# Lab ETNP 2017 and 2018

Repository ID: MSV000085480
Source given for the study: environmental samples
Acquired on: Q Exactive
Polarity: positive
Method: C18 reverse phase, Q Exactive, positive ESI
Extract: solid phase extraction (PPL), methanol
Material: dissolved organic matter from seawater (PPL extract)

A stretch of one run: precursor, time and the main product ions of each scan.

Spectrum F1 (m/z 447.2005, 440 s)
95.0855;81,
119.0859;107,
133.1013;75,
135.0807;101,
159.1176;80,
163.0759;83,
169.1008;84,
171.1171;79,
173.0970;77,
185.0965;85,
187.1124;90,
223.1485;91,
225.1282;100,
231.1014;79,
239.1441;78,
309.1493;118,
323.1646;84,
327.1595;78,
334.9926;96,
351.1599;89,
355.1538;76,
355.1918;84,
369.1709;144,
387.1421;85,
415.1335;86,
415.1790;105,
429.1930;182,
447.2068;999

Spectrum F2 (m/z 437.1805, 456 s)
107.0855;77,
119.0855;80,
135.0802;84,
163.0755;72,
211.1118;78,
239.1062;76,
243.1019;88,
253.1225;81,
271.1320;98,
281.1174;73,
281.1533;79,
285.1492;100,
299.1279;92,
299.1633;79,
313.1428;84,
317.1380;94,
327.1594;99,
331.1541;76,
341.1754;121,
345.1332;95,
359.1470;93,
359.1859;83,
387.1422;72,
401.1961;81,
405.1514;129,
419.1653;74,
419.2075;80,
437.1788;999

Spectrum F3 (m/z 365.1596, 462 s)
119.0857;178,
157.1013;230,
171.1173;220,
199.1124;206,
203.1068;186,
213.1276;194,
227.1074;248,
231.1745;202,
241.1224;242,
245.1173;230,
255.1379;179,
259.1334;222,
259.1699;260,
269.1520;191,
273.1125;208,
273.1484;195,
277.1805;315,
287.1324;257,
287.1611;255,
301.1802;271,
305.1387;224,
305.1758;181,
319.1541;190,
329.1756;270,
333.1324;201,
347.1485;197,
347.1865;401,
365.1575;999

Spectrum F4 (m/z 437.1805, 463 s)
107.0856;94,
109.0650;76,
119.0855;82,
135.0803;81,
151.0755;77,
173.0965;90,
183.1166;78,
197.0963;77,
201.0910;83,
211.1119;77,
271.1337;81,
281.1190;75,
281.1542;115,
285.1122;90,
299.1289;98,
313.1439;95,
313.1805;73,
317.1388;75,
327.1599;100,
341.1424;104,
341.1744;119,
359.1497;100,
359.1855;85,
387.1808;94,
401.1970;76,
405.1497;132,
419.1655;78,
437.1787;999

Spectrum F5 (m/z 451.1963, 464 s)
81.0703;494,
95.0857;546,
109.0651;575,
119.0857;548,
123.0807;491,
143.0856;555,
159.0809;521,
171.1168;510,
199.1125;536,
201.0912;644,
211.1126;536,
241.1232;490,
253.1227;501,
267.1392;507,
271.1332;528,
281.1547;663,
309.1500;489,
313.1440;592,
327.1593;485,
341.1403;563,
355.1535;543,
355.1920;490,
359.1494;668,
373.1646;999,
391.1750;509,
415.1739;490,
419.1718;929,
433.1782;859

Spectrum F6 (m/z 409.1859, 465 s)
109.0647;470,
119.0858;436,
171.1174;472,
183.1172;579,
201.0909;429,
211.1121;444,
215.1069;642,
225.1273;464,
227.1069;427,
229.1225;525,
239.1085;489,
253.1227;668,
257.1176;623,
257.1544;435,
271.0970;427,
271.1334;722,
285.1486;912,
299.1283;639,
313.1440;820,
317.1390;597,
331.1548;999,
341.1393;425,
345.1696;555,
349.1653;477,
359.1479;553,
363.1790;470,
377.1610;746,
391.1730;643

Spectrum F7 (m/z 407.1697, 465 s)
105.0702;68,
107.0856;76,
171.1172;73,
195.1174;75,
199.1120;88,
213.0915;69,
213.1283;76,
227.1070;99,
241.1235;104,
255.1379;80,
269.1194;108,
269.1514;109,
283.1333;86,
283.1696;68,
297.1493;108,
301.1432;110,
311.1285;75,
311.1639;102,
315.1595;75,
329.1382;126,
329.1758;109,
343.1907;90,
347.1498;68,
357.1714;75,
375.1413;109,
389.1515;82,
389.2000;125,
407.1681;999

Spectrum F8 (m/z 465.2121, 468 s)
95.0495;128,
107.0858;153,
109.0650;115,
119.0858;130,
133.1013;152,
157.1011;136,
161.0962;136,
177.0913;112,
197.0967;124,
199.1116;138,
213.0916;118,
213.1286;121,
215.1073;131,
225.1283;125,
265.1231;124,
267.1384;130,
271.1331;114,
281.1543;116,
295.1322;116,
309.1487;137,
313.1447;133,
327.1605;151,
341.1768;117,
355.1548;178,
369.1706;212,
387.1808;156,
433.1458;144,
465.2156;999

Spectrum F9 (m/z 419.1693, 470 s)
83.0495;46,
109.0650;53,
145.1016;58,
173.0967;48,
187.1121;45,
197.1330;45,
239.1067;48,
239.1437;51,
253.1229;61,
255.1380;45,
267.1385;62,
281.1534;51,
285.1491;49,
295.1694;65,
299.1636;48,
313.1430;45,
323.1650;49,
327.1608;51,
341.1751;80,
355.1919;50,
359.1481;52,
359.1862;58,
373.2012;61,
375.1773;64,
383.1869;51,
387.1393;79,
401.1983;119,
419.1680;999

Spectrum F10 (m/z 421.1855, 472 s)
107.0859;78,
119.0853;82,
123.0807;70,
201.0914;65,
211.1119;65,
237.1279;69,
241.1226;84,
255.1384;109,
269.1182;67,
269.1549;86,
283.1338;126,
297.1495;75,
301.1440;76,
311.1288;76,
325.1440;79,
325.1802;64,
329.1382;75,
329.1748;80,
343.1543;131,
343.1915;72,
357.1708;77,
371.1486;67,
371.1861;65,
385.1635;74,
389.1580;128,
403.1696;117,
403.2155;80,
421.1897;999

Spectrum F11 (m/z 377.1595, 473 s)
157.1011;108,
183.1167;98,
197.1327;107,
211.1123;97,
211.1487;83,
225.1286;89,
239.1444;94,
243.1384;87,
253.1239;89,
257.1541;112,
271.1336;104,
271.1697;141,
281.1539;94,
285.1488;117,
299.1286;125,
299.1646;190,
313.1439;86,
313.1803;116,
317.1387;111,
317.1756;101,
327.1592;106,
331.1540;82,
331.1912;133,
341.1754;117,
345.1331;108,
359.1476;117,
359.1876;170,
377.1577;999

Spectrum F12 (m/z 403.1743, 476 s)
81.0703;43,
107.0856;45,
119.0857;44,
145.1013;49,
171.1172;62,
183.1175;47,
187.1118;41,
195.1175;43,
215.1067;40,
237.1282;44,
255.1384;45,
269.1541;62,
283.1335;47,
293.1542;52,
297.1482;51,
297.1853;62,
311.1657;51,
325.1799;69,
341.1747;40,
343.1543;43,
343.1916;49,
357.2071;56,
359.1824;41,
367.1928;45,
371.1510;72,
385.1619;55,
385.2025;92,
403.1733;999

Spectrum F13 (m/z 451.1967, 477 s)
93.0701;99,
95.0857;86,
107.0857;95,
109.0651;110,
135.0808;98,
157.1018;97,
173.0966;100,
199.1128;81,
203.1066;80,
215.1078;81,
229.1231;109,
231.1024;86,
239.1066;98,
241.1232;95,
253.1230;94,
267.1386;119,
271.1330;93,
281.1170;149,
299.1287;85,
299.1638;91,
313.1434;107,
341.1388;90,
341.1754;115,
355.1917;102,
373.1633;97,
401.1974;85,
419.1695;142,
451.2025;999

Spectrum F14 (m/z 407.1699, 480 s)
105.0698;63,
119.0853;76,
135.0803;63,
157.1012;74,
171.1167;69,
185.0958;62,
199.1114;65,
211.1114;64,
227.1060;73,
241.1219;77,
255.1015;65,
255.1373;78,
269.1176;94,
269.1537;74,
283.1322;85,
297.1483;65,
301.1428;90,
311.1636;91,
315.1582;90,
329.1434;103,
329.1683;99,
343.1896;81,
357.1703;88,
371.1840;84,
375.1405;130,
389.1575;72,
389.2014;109,
407.1669;999

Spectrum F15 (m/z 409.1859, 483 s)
119.0858;481,
145.1018;486,
183.1170;499,
185.0963;506,
199.1120;571,
201.1277;615,
211.1128;649,
225.1274;606,
229.0858;516,
229.1228;858,
239.1075;688,
243.1378;788,
253.1239;666,
257.1182;713,
271.1338;999,
285.1485;690,
289.1449;688,
299.1282;924,
303.1601;648,
313.1440;773,
313.1807;483,
317.1389;723,
331.1547;861,
331.1913;564,
341.1380;515,
359.1492;714,
377.1587;993,
391.1750;493

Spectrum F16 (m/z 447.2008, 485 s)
107.0858;619,
109.0650;542,
119.0856;425,
123.0803;463,
133.1018;479,
135.0807;556,
145.1013;460,
157.1014;469,
159.0800;433,
161.0964;555,
165.0916;500,
169.1013;455,
171.1172;480,
173.0966;579,
175.1120;485,
209.1321;506,
229.1223;458,
241.1229;443,
295.1363;432,
309.1492;566,
323.1642;484,
337.1800;476,
351.1589;474,
369.1683;698,
373.1644;424,
383.2245;456,
415.1747;720,
429.1878;999

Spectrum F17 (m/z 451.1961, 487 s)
107.0857;84,
109.0651;75,
119.0858;101,
121.0647;73,
131.0859;70,
133.1015;76,
157.1012;76,
177.0911;72,
187.1122;74,
203.1070;82,
213.1285;77,
215.1065;77,
241.1225;82,
253.1234;105,
267.1387;111,
271.1335;92,
281.1186;89,
295.1340;85,
299.1647;90,
327.1602;82,
341.1750;90,
355.1530;96,
355.1917;84,
359.1486;74,
401.1581;77,
415.2159;74,
419.1693;70,
451.2028;999

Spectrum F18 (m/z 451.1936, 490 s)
95.0492;752,
119.0855;743,
121.1016;739,
123.0807;551,
133.1012;540,
135.0805;527,
143.0856;535,
147.0809;572,
161.0966;618,
165.0915;633,
173.0962;619,
185.0965;556,
191.1070;555,
225.1282;529,
241.1226;586,
253.1228;572,
267.1378;572,
281.1175;652,
299.1281;807,
313.1437;825,
327.1594;710,
341.1750;652,
355.1917;533,
359.1483;543,
373.1642;716,
373.2025;659,
401.1582;654,
419.1706;999

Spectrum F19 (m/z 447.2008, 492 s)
95.0857;445,
107.0854;542,
109.0650;526,
119.0858;545,
123.0806;445,
133.0649;602,
133.1015;664,
159.0807;462,
159.1170;606,
171.1173;476,
187.1127;484,
195.1174;440,
211.1123;494,
225.1277;529,
227.1072;443,
267.1393;509,
281.1526;467,
291.1387;436,
309.1486;518,
323.1640;582,
341.1751;460,
351.1585;473,
351.1969;450,
355.1924;592,
369.1706;749,
397.1646;537,
415.1744;702,
429.1847;999

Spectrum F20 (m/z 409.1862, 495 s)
95.0860;640,
107.0858;482,
145.1014;449,
157.1015;637,
159.0807;431,
159.1170;444,
171.1173;466,
173.0962;439,
185.1332;508,
187.1119;452,
191.1070;435,
215.1071;551,
229.1228;609,
243.1383;439,
253.1227;491,
257.1177;597,
271.1342;644,
281.1180;433,
285.1493;629,
299.1285;841,
313.1431;633,
313.1805;457,
317.1381;606,
331.1550;838,
331.1916;461,
359.1492;518,
377.1584;999,
391.1736;637

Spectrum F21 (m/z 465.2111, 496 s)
95.0491;191,
95.0856;142,
107.0857;171,
109.0649;131,
119.0858;144,
135.0806;139,
157.1021;124,
161.0963;176,
169.1012;134,
171.1175;118,
173.0963;160,
181.0861;118,
199.1123;122,
213.1279;120,
215.1082;123,
241.1234;131,
253.1224;127,
267.1393;128,
313.1414;117,
327.1584;177,
331.1546;128,
341.1758;133,
355.1557;128,
355.1923;121,
369.1696;204,
387.1812;165,
447.2018;171,
465.2157;999

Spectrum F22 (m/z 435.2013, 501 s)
105.0700;486,
107.0863;454,
109.0651;509,
121.1013;517,
133.1014;532,
157.1019;551,
161.0966;606,
171.1170;491,
173.0964;456,
201.0902;455,
209.1334;458,
223.1485;464,
225.1281;500,
255.1385;529,
269.1175;565,
269.1547;598,
283.1319;472,
293.1540;457,
297.1491;724,
311.1642;554,
325.1436;631,
339.1592;554,
343.1538;510,
357.1682;999,
389.1945;605,
399.1792;478,
403.1749;615,
417.1904;763

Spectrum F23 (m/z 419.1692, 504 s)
83.0493;61,
107.0858;73,
109.0648;71,
133.1015;64,
135.0805;64,
143.0860;64,
157.1014;84,
159.0809;62,
159.1171;88,
171.1174;66,
195.1178;60,
209.1328;74,
267.1385;73,
281.1538;86,
295.1691;73,
299.1642;71,
313.1801;75,
323.1646;75,
327.1582;74,
341.1740;128,
355.1910;64,
359.1868;62,
369.1713;70,
373.2023;63,
383.1860;71,
387.1819;80,
401.1951;131,
419.1679;999

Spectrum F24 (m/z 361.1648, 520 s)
157.1016;97,
161.0967;99,
171.1170;112,
183.1179;95,
199.1121;133,
201.1278;101,
213.1280;118,
227.1073;95,
227.1438;105,
229.1223;107,
241.1228;120,
241.1596;115,
255.1388;157,
269.1174;97,
269.1534;132,
283.1335;171,
283.1655;186,
287.1641;107,
297.1489;95,
301.1438;174,
301.1807;128,
311.1657;121,
315.1589;95,
315.1959;129,
329.1388;121,
343.1538;111,
343.1912;172,
361.1629;999

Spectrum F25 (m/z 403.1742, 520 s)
105.0702;56,
109.0650;63,
119.0854;53,
157.1018;50,
159.1174;50,
171.1170;60,
195.1175;54,
209.1327;61,
223.1120;59,
223.1492;50,
237.1282;52,
243.1375;49,
279.1382;60,
283.1694;49,
293.1522;47,
311.1636;49,
325.1436;54,
325.1802;89,
339.1964;65,
343.1549;68,
343.1921;55,
354.1644;47,
357.2082;55,
367.1912;51,
371.1887;52,
385.1622;60,
385.2026;112,
403.1733;999

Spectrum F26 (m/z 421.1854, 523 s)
119.0857;97,
133.1015;78,
135.0808;73,
145.1012;78,
157.1014;90,
185.0967;77,
209.1330;72,
213.0914;94,
223.1122;89,
225.1277;76,
227.1075;89,
241.1595;78,
255.1382;102,
269.1180;88,
269.1541;84,
283.1331;111,
283.1697;84,
301.1440;107,
325.1805;74,
329.1393;98,
343.1549;129,
361.1659;86,
371.1859;96,
375.2183;73,
385.2014;82,
389.1606;128,
403.2119;104,
421.1839;999

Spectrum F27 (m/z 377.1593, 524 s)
107.0857;142,
157.1014;130,
159.1172;130,
171.1172;150,
185.1328;137,
197.1333;121,
211.1122;125,
211.1487;151,
229.1234;156,
239.1437;160,
253.1594;132,
257.1531;200,
267.1387;133,
271.1328;125,
271.1694;252,
281.1530;176,
285.1495;182,
299.1649;278,
303.1597;136,
313.1806;157,
317.1389;140,
317.1747;181,
327.1601;219,
331.1915;133,
345.1320;129,
345.1711;227,
359.1859;320,
377.1575;999

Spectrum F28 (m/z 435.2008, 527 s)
105.0702;79,
107.0858;89,
119.0860;93,
123.0806;64,
135.0803;75,
145.1013;67,
159.1171;73,
199.1118;85,
203.1074;71,
225.1278;70,
241.1227;70,
255.1377;88,
269.1535;94,
279.1392;87,
283.1330;85,
297.1489;96,
311.1649;74,
325.1801;80,
339.1597;69,
339.1976;70,
343.1541;66,
353.2118;65,
357.1698;76,
357.2079;70,
375.1816;86,
403.1756;117,
417.1895;102,
435.2065;999

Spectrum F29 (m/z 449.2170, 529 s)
81.0700;139,
95.0857;126,
109.0651;144,
123.0804;136,
133.1016;146,
145.1021;151,
147.0808;131,
161.0961;128,
171.1174;162,
173.0968;189,
197.1332;146,
223.1136;132,
251.1448;129,
311.1652;176,
325.1432;181,
325.1795;133,
339.1580;149,
343.1550;133,
343.1923;145,
353.1740;148,
357.1710;140,
371.1863;145,
389.1981;129,
399.1798;191,
417.1468;131,
417.1955;151,
431.2054;145,
449.2220;999

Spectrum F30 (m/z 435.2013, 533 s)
109.1014;86,
119.0858;75,
121.1013;70,
133.1015;69,
145.1015;71,
147.0806;84,
149.0963;79,
157.1015;65,
161.0962;81,
191.1075;73,
197.1337;76,
203.1060;64,
227.1064;70,
229.1228;69,
231.1022;67,
255.1383;90,
279.1388;84,
283.1315;78,
297.1488;86,
325.1438;71,
325.1797;67,
339.1597;66,
343.1547;75,
357.1707;68,
357.2081;92,
375.1819;72,
403.1764;103,
435.2063;999

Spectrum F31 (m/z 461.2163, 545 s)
95.0856;485,
109.0648;588,
121.1013;505,
135.0806;545,
143.0854;488,
159.1177;645,
161.0963;999,
163.1128;480,
171.1176;600,
173.0968;514,
203.1068;448,
209.1331;519,
213.0909;470,
213.1288;470,
215.1432;453,
225.1282;529,
227.1065;460,
253.1236;398,
263.1447;455,
273.1469;407,
299.1606;387,
309.1490;443,
323.1665;547,
337.1804;626,
365.1759;447,
383.1850;489,
387.1777;396,
443.2055;816

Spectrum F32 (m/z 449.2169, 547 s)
93.0698;614,
95.0855;722,
109.0650;754,
119.0858;910,
121.0657;617,
121.1011;868,
123.0805;716,
131.0860;653,
151.0749;696,
157.1018;848,
161.0967;765,
171.1174;684,
173.1326;663,
187.1118;709,
197.1329;695,
211.1123;659,
255.1384;685,
259.1319;718,
283.1334;677,
297.1479;741,
329.1761;680,
339.1594;878,
353.1749;999,
353.2142;822,
357.1699;833,
371.1853;748,
399.1776;616,
413.1944;694

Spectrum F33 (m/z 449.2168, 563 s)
107.0857;681,
109.1015;437,
119.0858;452,
121.1014;627,
133.1013;436,
135.0807;366,
147.0807;390,
157.1017;560,
159.1176;391,
169.1011;373,
171.1180;434,
181.0854;422,
187.1126;410,
191.1066;378,
209.1325;370,
211.1125;397,
213.1277;358,
225.1277;439,
269.1536;416,
297.1491;393,
311.1653;431,
325.1452;381,
353.1755;405,
357.1695;503,
371.1847;368,
381.2073;447,
414.1973;389,
417.1904;999

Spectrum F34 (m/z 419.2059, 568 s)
81.0704;73,
95.0858;64,
105.0702;59,
107.0856;104,
135.0806;60,
157.1013;60,
159.1172;60,
161.0964;82,
171.1172;96,
173.0961;63,
175.1120;60,
183.1172;60,
185.0962;63,
197.1331;65,
199.1117;69,
211.1126;81,
239.1442;68,
267.1380;60,
281.1538;116,
295.1682;64,
299.1633;83,
309.1486;62,
327.1599;118,
341.1751;122,
359.1860;70,
387.1806;111,
401.1953;102,
419.2118;999

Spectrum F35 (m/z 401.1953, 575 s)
95.0858;50,
107.0859;55,
119.0858;64,
121.1017;65,
123.0808;53,
131.0853;52,
133.1018;64,
145.1015;51,
157.1012;52,
159.1170;47,
173.0961;63,
175.1120;50,
185.1331;61,
199.1132;53,
209.1336;47,
225.1282;45,
229.1227;53,
281.1542;63,
295.1696;46,
323.1654;63,
323.2006;48,
341.1747;53,
355.1897;55,
355.2282;52,
369.1680;71,
383.1841;66,
383.2251;50,
401.1942;999

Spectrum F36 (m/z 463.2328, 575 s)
93.0700;169,
95.0857;162,
105.0699;183,
107.0855;156,
119.0855;242,
121.1015;178,
133.1011;218,
135.0809;172,
143.0857;194,
145.1014;239,
157.1012;152,
163.0758;155,
167.0704;148,
171.1175;160,
173.0960;205,
173.1329;177,
175.1118;152,
191.1068;150,
209.1329;177,
241.1238;149,
251.1432;154,
353.2139;161,
367.1895;196,
385.2011;194,
413.1938;167,
427.1707;160,
431.2094;153,
463.2384;999

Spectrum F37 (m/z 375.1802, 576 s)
107.0856;117,
109.1015;102,
119.0854;179,
147.1166;97,
157.1014;164,
171.1174;142,
195.1167;107,
197.1328;123,
209.1328;118,
215.1071;99,
215.1280;105,
223.1116;114,
227.1438;138,
237.1281;179,
241.1225;135,
255.1378;154,
269.1544;211,
279.1382;122,
283.1328;124,
297.1486;169,
297.1852;142,
315.1596;160,
325.1423;118,
325.1790;96,
343.1539;186,
343.1908;120,
357.2060;216,
375.1785;999

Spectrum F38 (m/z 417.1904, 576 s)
95.0852;88,
105.0693;54,
107.0851;51,
109.0646;52,
109.1008;60,
119.0851;55,
123.0803;54,
133.1008;61,
149.0954;54,
157.1006;63,
171.1168;59,
187.1112;51,
189.0905;50,
199.1113;59,
209.1309;59,
223.1124;49,
243.1376;50,
311.1631;55,
325.1425;50,
339.1569;54,
339.1932;81,
357.2058;50,
367.1891;52,
381.2036;54,
385.1600;51,
385.2015;53,
399.2169;53,
417.1849;999

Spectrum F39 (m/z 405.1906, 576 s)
81.0701;88,
95.0859;88,
119.0857;100,
133.1014;109,
157.1016;92,
159.1173;75,
173.0962;106,
175.1121;77,
197.1329;93,
199.1117;82,
213.1282;78,
225.1275;83,
239.1428;79,
267.1382;119,
281.1535;94,
285.1489;94,
313.1431;103,
313.1806;100,
327.1597;89,
327.1954;133,
341.2116;80,
345.2072;93,
355.1908;90,
369.1674;75,
373.1628;112,
373.2033;103,
387.2176;106,
405.1870;999

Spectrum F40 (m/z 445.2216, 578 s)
81.0702;629,
83.0495;487,
93.0704;771,
95.0858;641,
105.0702;590,
107.0858;737,
109.0651;720,
109.1017;498,
119.0860;999,
121.1013;722,
133.1016;567,
147.0805;495,
157.1014;650,
159.1170;502,
161.0962;783,
169.1014;510,
171.1169;757,
173.0967;816,
209.1340;502,
211.1124;505,
221.1336;518,
225.1270;571,
227.1429;523,
307.1690;637,
335.1641;494,
367.1918;649,
367.2299;519,
413.1935;780

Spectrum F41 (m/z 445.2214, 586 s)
81.0702;76,
83.0495;90,
93.0703;75,
95.0858;98,
105.0701;75,
107.0858;95,
109.0651;95,
119.0857;103,
121.1014;61,
133.1011;66,
135.0807;67,
145.1016;70,
147.1168;76,
157.1015;72,
159.1172;81,
163.1122;76,
171.1169;87,
173.0962;78,
189.0913;61,
197.1327;76,
211.1124;77,
225.1277;69,
229.1226;75,
339.1950;60,
367.1898;88,
409.2391;81,
413.1944;103,
445.2264;999

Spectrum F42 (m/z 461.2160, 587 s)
81.0704;79,
93.0702;60,
95.0854;78,
107.0854;76,
109.1015;84,
111.0803;60,
119.0857;147,
121.1012;89,
123.0805;81,
133.1016;107,
135.0809;86,
137.0958;67,
145.1013;93,
147.0804;67,
149.0966;64,
157.1012;70,
159.0805;97,
171.1172;89,
173.0964;77,
177.0906;60,
227.1065;71,
325.1797;63,
351.1957;80,
397.2387;60,
411.2192;65,
425.1911;61,
443.2414;78,
461.2096;999

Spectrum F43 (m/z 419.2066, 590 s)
81.0701;70,
93.0699;84,
95.0858;72,
107.0857;125,
109.1014;82,
119.0857;94,
121.1020;70,
133.1015;88,
145.1012;98,
157.1018;107,
169.1010;71,
171.1175;69,
173.0966;89,
175.1116;70,
187.1118;84,
211.1124;80,
215.1068;71,
267.1390;80,
295.1709;83,
313.1788;75,
323.1641;80,
327.1589;91,
341.2113;76,
351.2339;73,
369.2051;96,
387.1790;129,
404.0583;76,
419.2042;999

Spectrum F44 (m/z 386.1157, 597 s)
81.0704;74,
95.0857;72,
109.0649;55,
109.1014;73,
119.0855;66,
121.1018;74,
145.1009;81,
155.0839;53,
171.1169;62,
175.1130;64,
187.1495;61,
199.1116;65,
217.1227;98,
222.1369;58,
231.1384;70,
268.2651;55,
269.2674;65,
294.1563;51,
295.8725;61,
305.1417;90,
337.1658;55,
337.2011;56,
345.1293;81,
345.1676;98,
345.2041;90,
350.9511;52,
369.2061;54,
386.1174;999

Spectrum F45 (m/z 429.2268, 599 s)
81.0702;351,
93.0699;397,
95.0856;496,
107.0858;619,
109.0652;411,
119.0858;990,
121.1014;520,
133.0651;762,
133.1017;999,
135.1166;489,
143.0856;399,
145.1019;459,
149.0596;384,
157.1012;353,
171.1174;460,
173.0960;473,
173.1331;357,
183.1174;526,
185.1330;358,
187.1124;426,
199.1120;403,
213.1278;382,
291.1731;347,
351.1941;430,
369.2060;469,
383.2209;382,
397.2002;563,
410.9041;361

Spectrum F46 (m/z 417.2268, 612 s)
81.0701;75,
93.0700;71,
95.0856;87,
107.0858;120,
109.0653;94,
109.1013;77,
119.0858;93,
121.0647;76,
121.1014;144,
123.0807;98,
133.1018;73,
149.0960;90,
157.1012;88,
159.1171;115,
163.0751;69,
171.1173;88,
173.0960;99,
187.1118;71,
253.1593;72,
283.1685;73,
297.1863;102,
307.1695;98,
325.1793;98,
339.1949;83,
357.2073;126,
367.1917;80,
385.1994;176,
417.2309;999

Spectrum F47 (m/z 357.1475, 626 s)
81.0702;91,
93.0703;65,
95.0859;112,
105.0703;51,
107.0856;82,
119.0858;85,
121.0652;111,
121.1013;91,
131.0850;56,
133.1014;66,
143.0862;54,
165.0915;88,
166.0948;57,
173.1327;54,
187.1124;55,
227.1277;69,
228.1316;75,
265.1234;60,
283.1699;64,
296.2952;115,
297.1497;67,
297.1852;82,
311.2035;70,
321.2614;98,
325.1447;68,
325.1807;106,
339.1968;63,
357.1490;999

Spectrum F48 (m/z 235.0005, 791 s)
76.9714;125,
84.9600;102,
99.9872;916,
111.0436;70,
113.9639;87,
117.9977;999,
124.9779;132,
136.0081;321,
141.0131;82,
142.9878;84,
147.9673;103,
152.9473;347,
170.9582;799,
170.9827;576,
175.0744;87,
175.1130;85,
182.8978;62,
188.9690;315,
188.9938;140,
189.0915;71,
189.1274;99,
193.9305;139,
193.9743;79,
206.9791;451,
211.9406;139,
211.9847;194,
212.9420;61,
229.9951;259

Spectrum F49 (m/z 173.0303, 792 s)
90.9034;68,
97.0077;27,
99.0034;100,
122.0194;607,
131.9299;41,
132.0038;148,
145.0354;25,
148.9775;10,
149.9407;188,
149.9796;17,
150.0144;999,
167.9512;22,
173.0304;47
